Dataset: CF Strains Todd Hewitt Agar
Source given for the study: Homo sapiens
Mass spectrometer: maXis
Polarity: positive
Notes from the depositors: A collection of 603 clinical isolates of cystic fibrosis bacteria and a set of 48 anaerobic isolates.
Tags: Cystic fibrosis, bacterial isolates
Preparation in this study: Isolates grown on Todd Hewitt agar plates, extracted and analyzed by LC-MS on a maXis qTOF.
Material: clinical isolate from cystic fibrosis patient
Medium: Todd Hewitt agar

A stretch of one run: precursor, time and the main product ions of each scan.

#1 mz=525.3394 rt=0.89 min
- ++++ above 60% of base peak: 341.218
- +++ 25-60%: 342.219, 244.165
- ++ 5-25%: 323.207, 245.167, 227.110, 217.117, 189.091, 185.130, 173.128, 166.086, 157.133, 147.112, 129.102

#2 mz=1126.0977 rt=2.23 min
- ++++ above 60% of base peak: 205.097, 188.069
- ++ 5-25%: 923.014, 922.000, 617.579, 438.222, 376.186, 206.103, 204.101, 189.072, 146.060, 145.830, 126.845, 64.905

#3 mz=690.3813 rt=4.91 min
- ++++ above 60% of base peak: 583.326, 245.113
- +++ 25-60%: 584.331, 344.179, 326.208, 229.157, 227.101, 199.109
- ++ 5-25%: 683.388, 417.747, 409.240, 326.170, 226.115, 118.085

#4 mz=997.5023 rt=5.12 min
- ++++ above 60% of base peak: 383.228
- +++ 25-60%: 345.179, 344.173, 229.149
- ++ 5-25%: 863.138, 530.286, 455.261, 451.223, 349.116, 286.172, 245.110, 239.102, 230.114, 217.078

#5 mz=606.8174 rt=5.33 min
- ++++ above 60% of base peak: 230.114
- +++ 25-60%: 231.118
- ++ 5-25%: 595.326, 583.325, 365.214, 337.223, 297.000, 287.164, 230.142, 215.138, 183.146, 178.092, 153.030, 136.077

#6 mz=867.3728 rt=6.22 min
- ++++ above 60% of base peak: 453.167
- +++ 25-60%: 454.170
- ++ 5-25%: 455.168, 451.265, 437.192
- + below 5%: 563.536, 456.170, 451.179, 427.309, 419.187, 377.120, 241.058, 162.039, 149.014

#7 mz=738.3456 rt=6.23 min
- ++++ above 60% of base peak: 437.192
- ++ 5-25%: 628.112, 569.939, 489.152, 438.197, 408.146, 401.004, 396.887, 370.222, 324.140, 311.047, 251.796, 135.017, 110.033

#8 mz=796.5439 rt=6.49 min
- ++++ above 60% of base peak: 796.543
- +++ 25-60%: 782.775, 706.989, 630.246, 612.851, 451.177, 430.191, 400.200, 398.996, 379.145, 367.271, 284.184, 271.068, 229.153

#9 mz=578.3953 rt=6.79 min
- ++++ above 60% of base peak: 578.396
- +++ 25-60%: 568.739, 490.815, 376.264, 374.957, 303.257, 254.145, 216.121, 169.093, 151.015, 136.082, 131.030, 120.078, 86.095

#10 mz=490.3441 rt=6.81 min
- ++++ above 60% of base peak: 490.339
- +++ 25-60%: 447.106, 244.988, 233.155, 120.083, 76.933
- ++ 5-25%: 488.365, 405.015, 351.031, 340.273, 305.105, 294.214, 284.097, 111.032

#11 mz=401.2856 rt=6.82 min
- ++++ above 60% of base peak: 401.287
- +++ 25-60%: 296.295
- ++ 5-25%: 329.207, 298.979, 297.295, 289.280, 283.035, 257.991, 256.203, 238.055, 221.973, 208.047, 202.106, 199.054

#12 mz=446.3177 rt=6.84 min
- ++++ above 60% of base peak: 446.314
- ++ 5-25%: 420.413, 397.041, 375.223, 369.339, 339.174, 289.043, 197.096, 182.945, 176.058, 174.978, 115.037, 103.054, 83.097

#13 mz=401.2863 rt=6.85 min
- ++++ above 60% of base peak: 401.287
- ++ 5-25%: 398.080, 296.296, 292.151, 235.050, 234.919, 224.140, 196.028, 164.806, 154.134, 130.998, 119.089, 95.054, 87.079

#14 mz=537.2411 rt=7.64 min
- ++++ above 60% of base peak: 321.128, 199.020
- +++ 25-60%: 443.233, 368.128, 123.115
- ++ 5-25%: 537.238, 493.288, 491.326, 490.238, 333.210, 242.282, 200.031, 197.085, 176.063

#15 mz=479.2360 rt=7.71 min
- ++++ above 60% of base peak: 263.124
- +++ 25-60%: 310.125, 141.016
- ++ 5-25%: 479.233, 433.233, 432.238, 385.239, 312.128, 264.127, 251.043, 225.067, 123.115, 110.102, 97.073

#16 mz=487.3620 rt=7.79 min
- ++++ above 60% of base peak: 487.362
- ++ 5-25%: 485.282, 397.184, 337.163, 315.189, 305.160, 298.162, 259.109, 251.130, 189.036, 188.957, 175.033, 167.024, 135.001

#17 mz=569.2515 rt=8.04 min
- ++++ above 60% of base peak: 569.249
- ++ 5-25%: 567.365, 480.437, 426.669, 412.047, 311.243, 263.128, 245.125, 222.892, 193.161, 192.044, 135.085, 120.085, 119.088

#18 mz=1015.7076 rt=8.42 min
- ++++ above 60% of base peak: 685.438
- +++ 25-60%: 686.443
- ++ 5-25%: 965.438, 688.453, 687.440, 686.503, 685.525, 657.295, 519.260, 480.119, 469.136, 353.257, 233.981, 121.098

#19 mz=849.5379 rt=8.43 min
- ++++ above 60% of base peak: 519.259
- +++ 25-60%: 520.264
- ++ 5-25%: 685.437, 603.399, 534.970, 519.324, 519.048, 444.952, 429.399, 373.162, 354.269, 353.265, 337.700, 125.094

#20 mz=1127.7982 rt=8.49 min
- ++++ above 60% of base peak: 465.355
- +++ 25-60%: 466.359
- ++ 5-25%: 685.421, 563.503, 467.361, 411.962
- + below 5%: 481.322, 477.214, 467.166, 465.421, 410.357, 353.270, 317.106, 92.951

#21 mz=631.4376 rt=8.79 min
- ++++ above 60% of base peak: 631.440
- ++ 5-25%: 555.229, 510.290, 446.161, 423.378, 363.317, 358.261, 351.207, 350.215, 337.963, 319.184, 284.263, 176.063, 80.949

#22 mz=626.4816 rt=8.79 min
- ++++ above 60% of base peak: 283.261
- +++ 25-60%: 284.266
- ++ 5-25%: 470.179, 371.241, 368.356, 323.174, 285.268, 284.312, 283.298, 267.942, 244.835, 242.283, 139.088, 81.937

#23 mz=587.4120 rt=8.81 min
- ++++ above 60% of base peak: 587.415
- ++ 5-25%: 585.222, 584.387, 465.445, 463.795, 384.225, 303.108, 283.260, 283.203, 257.110, 241.049, 239.853, 209.055, 59.051

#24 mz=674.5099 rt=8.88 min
- ++++ above 60% of base peak: 325.273
- +++ 25-60%: 350.245, 326.277
- ++ 5-25%: 671.455, 533.492, 351.246, 266.251, 265.252, 251.238, 247.238, 184.072, 163.145, 135.112, 121.113

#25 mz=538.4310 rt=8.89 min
- ++++ above 60% of base peak: 283.261
- +++ 25-60%: 284.269, 256.265
- ++ 5-25%: 337.879, 327.272, 299.062, 285.009, 283.343, 267.004, 239.182, 223.057, 184.891, 150.062, 135.001

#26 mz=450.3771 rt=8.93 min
- ++++ above 60% of base peak: 283.262
- ++ 5-25%: 287.056, 284.267, 283.019, 269.209, 210.077, 204.948, 177.162, 141.071, 129.106, 111.095, 109.106, 107.090, 89.058

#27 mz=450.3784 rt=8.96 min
- ++++ above 60% of base peak: 283.262
- ++ 5-25%: 448.381, 448.339, 448.308, 392.197, 330.857, 284.269, 191.023, 178.124, 151.145, 140.072, 139.172, 111.114, 98.104

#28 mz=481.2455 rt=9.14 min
- ++++ above 60% of base peak: 481.248
- ++ 5-25%: 479.475, 425.184, 421.205, 275.082, 255.147, 238.172, 235.050, 233.911, 225.064, 208.036, 141.074, 123.079, 102.955

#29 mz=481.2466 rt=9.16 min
- ++++ above 60% of base peak: 481.248
- +++ 25-60%: 425.184
- ++ 5-25%: 426.185, 366.103, 349.194, 332.340, 275.079, 213.122, 201.037, 184.975, 105.067
- + below 5%: 426.221, 405.259, 276.076

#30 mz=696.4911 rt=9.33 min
- ++++ above 60% of base peak: 696.491, 376.263, 325.270
- +++ 25-60%: 653.446, 523.475
- ++ 5-25%: 654.466, 653.915, 559.505, 524.464, 293.709, 291.713, 233.073, 121.100, 121.065

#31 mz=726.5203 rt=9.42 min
- ++++ above 60% of base peak: 686.439, 685.437
- ++ 5-25%: 687.440, 175.134
- + below 5%: 723.507, 685.522, 663.459, 589.514, 584.694, 537.487, 369.810, 291.219, 241.738, 215.144

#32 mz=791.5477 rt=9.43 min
- ++++ above 60% of base peak: 791.549
- +++ 25-60%: 663.447, 184.072
- ++ 5-25%: 789.493, 664.457, 663.483, 607.389, 551.318, 549.504, 495.268, 481.179, 313.214, 311.304, 101.024

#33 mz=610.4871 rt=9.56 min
- ++++ above 60% of base peak: 311.292
- +++ 25-60%: 312.298
- ++ 5-25%: 327.207, 317.152, 313.312, 297.880, 282.279, 263.999, 263.751, 223.070, 206.153, 204.055, 146.913, 133.086

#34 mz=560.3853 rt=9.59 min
- ++++ above 60% of base peak: 403.203
- +++ 25-60%: 515.333, 460.275, 459.267, 404.207
- ++ 5-25%: 516.323, 515.445, 513.348, 479.771, 348.145, 347.141, 258.946, 119.891, 98.123

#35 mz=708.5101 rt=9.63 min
- ++++ above 60% of base peak: 663.452, 607.390, 551.331, 495.263
- +++ 25-60%: 664.456, 608.394, 552.330
- ++ 5-25%: 708.515, 705.507, 665.467, 553.328, 496.264, 283.256, 220.265

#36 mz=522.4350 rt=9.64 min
- ++++ above 60% of base peak: 311.293
- +++ 25-60%: 312.301
- ++ 5-25%: 448.368, 425.097, 382.329, 381.323, 268.945, 263.173, 222.990, 213.157, 203.247, 199.127, 179.070, 152.151

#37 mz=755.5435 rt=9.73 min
- ++++ above 60% of base peak: 753.552, 291.216, 233.176, 186.124, 175.133
- +++ 25-60%: 664.443, 663.455, 545.380, 361.258, 307.788, 244.162, 207.996, 185.113, 157.100

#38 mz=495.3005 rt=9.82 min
- ++++ above 60% of base peak: 495.299
- ++ 5-25%: 493.344, 459.417, 449.332, 446.766, 442.440, 437.195, 381.790, 374.234, 357.166, 323.167, 264.106, 253.021, 149.055

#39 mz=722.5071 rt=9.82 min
- ++++ above 60% of base peak: 685.435
- ++ 5-25%: 686.441, 679.474, 607.399, 579.543, 578.522, 577.522, 495.262, 325.318, 325.267, 176.066, 164.008, 121.100, 120.967

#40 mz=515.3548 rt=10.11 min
- ++++ above 60% of base peak: 515.355, 513.412
- +++ 25-60%: 513.490, 256.263
- ++ 5-25%: 283.262, 257.262, 257.209, 232.169, 228.230, 226.890, 215.132, 195.108, 184.889, 102.089

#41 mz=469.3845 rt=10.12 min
- ++++ above 60% of base peak: 469.384
- ++ 5-25%: 425.335, 375.986, 271.242, 234.197, 189.184, 184.945, 184.886, 181.949, 175.044, 135.082, 134.012, 117.037, 101.065

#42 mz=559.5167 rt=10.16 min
- ++++ above 60% of base peak: 559.515
- +++ 25-60%: 557.445, 557.319, 533.334, 515.321, 487.333, 445.251, 338.120, 330.014, 292.311, 283.015, 274.058, 245.859, 107.084

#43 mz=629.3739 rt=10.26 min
- ++++ above 60% of base peak: 629.373
- ++ 5-25%: 326.068, 295.087
- + below 5%: 626.400, 586.536, 586.372, 481.968, 409.050, 328.262, 325.319, 283.842, 262.178, 191.147, 80.945

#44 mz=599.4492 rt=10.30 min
- ++++ above 60% of base peak: 599.450
- ++ 5-25%: 515.679, 418.268, 282.277, 266.135, 249.809, 243.137, 189.028, 184.891, 180.004, 175.032, 158.959, 107.968, 71.924

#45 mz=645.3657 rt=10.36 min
- ++++ above 60% of base peak: 645.367
- ++ 5-25%: 643.486, 641.419, 523.459, 404.211, 403.201, 396.819, 329.215, 189.099, 158.966, 132.995, 85.017, 83.086, 80.947

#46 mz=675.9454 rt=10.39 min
- ++++ above 60% of base peak: 325.272
- +++ 25-60%: 675.951, 533.493, 350.245
- ++ 5-25%: 486.776, 438.847, 438.285, 351.255, 326.275, 325.218, 316.844, 206.141, 157.123, 143.109

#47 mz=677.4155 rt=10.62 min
- ++++ above 60% of base peak: 675.424
- +++ 25-60%: 677.409
- ++ 5-25%: 562.587, 559.559, 551.321, 342.892, 326.279, 325.273, 302.969, 285.814, 266.265, 233.224, 199.778, 98.982

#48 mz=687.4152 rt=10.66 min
- ++++ above 60% of base peak: 687.414
- +++ 25-60%: 685.434
- ++ 5-25%: 685.568, 682.433, 617.517, 549.579, 396.305, 336.908, 215.155, 200.854, 195.122, 175.031, 87.042, 80.949

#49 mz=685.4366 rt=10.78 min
- ++++ above 60% of base peak: 685.434
- +++ 25-60%: 683.427
- ++ 5-25%: 663.278, 646.493, 480.251, 459.291, 374.208, 353.267, 268.968, 205.111, 162.911, 158.969, 157.100, 95.083

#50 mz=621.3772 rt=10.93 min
- ++++ above 60% of base peak: 553.394, 313.181
- +++ 25-60%: 619.366, 554.396, 314.184
- ++ 5-25%: 555.394, 430.244, 263.196, 226.947, 207.154, 190.911, 176.935, 105.002, 89.109

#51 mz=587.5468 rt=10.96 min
- ++++ above 60% of base peak: 587.545
- ++ 5-25%: 543.430, 459.328, 347.016, 313.298, 311.292, 244.160, 244.055, 227.969, 209.098, 186.123, 176.069, 148.931, 124.108

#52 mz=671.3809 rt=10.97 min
- ++++ above 60% of base peak: 671.380
- +++ 25-60%: 669.419
- ++ 5-25%: 553.377, 504.017, 464.240, 401.274, 371.247, 314.174, 283.259, 251.124, 166.918, 149.002, 97.065, 87.047

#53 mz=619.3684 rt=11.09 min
- ++++ above 60% of base peak: 619.367
- +++ 25-60%: 616.574
- ++ 5-25%: 601.489, 579.439, 553.386, 497.286, 495.992, 345.213, 311.286, 248.307, 158.965, 135.000, 134.022, 121.063

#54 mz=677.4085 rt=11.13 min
- ++++ above 60% of base peak: 677.402
- ++ 5-25%: 551.316, 533.474, 509.341, 325.266, 288.066, 256.058, 231.239, 172.115, 172.031, 153.120, 135.002, 133.093, 99.027

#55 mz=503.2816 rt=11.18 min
- ++++ above 60% of base peak: 503.279
- ++ 5-25%: 501.352, 500.383, 481.270, 457.273, 446.325, 413.290, 400.249, 393.153, 184.886, 158.967, 150.952, 140.849, 112.082

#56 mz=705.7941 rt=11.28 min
- ++++ above 60% of base peak: 703.408
- +++ 25-60%: 671.382
- ++ 5-25%: 703.014, 701.813, 673.389, 645.363, 510.325, 340.735, 258.169, 226.949, 200.121, 186.118, 124.095, 87.059

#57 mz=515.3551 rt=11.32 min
- ++++ above 60% of base peak: 515.359
- ++ 5-25%: 513.515, 513.403, 318.794, 283.262, 257.265, 183.966, 176.063, 175.039, 162.051, 140.974, 128.957, 107.970, 86.099

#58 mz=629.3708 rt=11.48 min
- ++++ above 60% of base peak: 629.371
- ++ 5-25%: 625.891, 582.124, 494.464, 493.681, 434.286, 383.119, 345.773, 291.193, 232.894, 222.969, 221.136, 158.964, 157.122

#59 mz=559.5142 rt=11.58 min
- ++++ above 60% of base peak: 559.518
- ++ 5-25%: 536.883, 531.393, 515.321, 476.028, 471.316, 373.165, 226.949, 179.109, 176.062, 175.036, 162.996, 162.046, 107.967

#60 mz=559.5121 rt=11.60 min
- ++++ above 60% of base peak: 559.511
- ++ 5-25%: 520.362, 515.313, 473.323, 363.131, 283.850, 269.810, 226.946, 217.082, 175.031, 172.044, 140.035, 134.999, 120.987
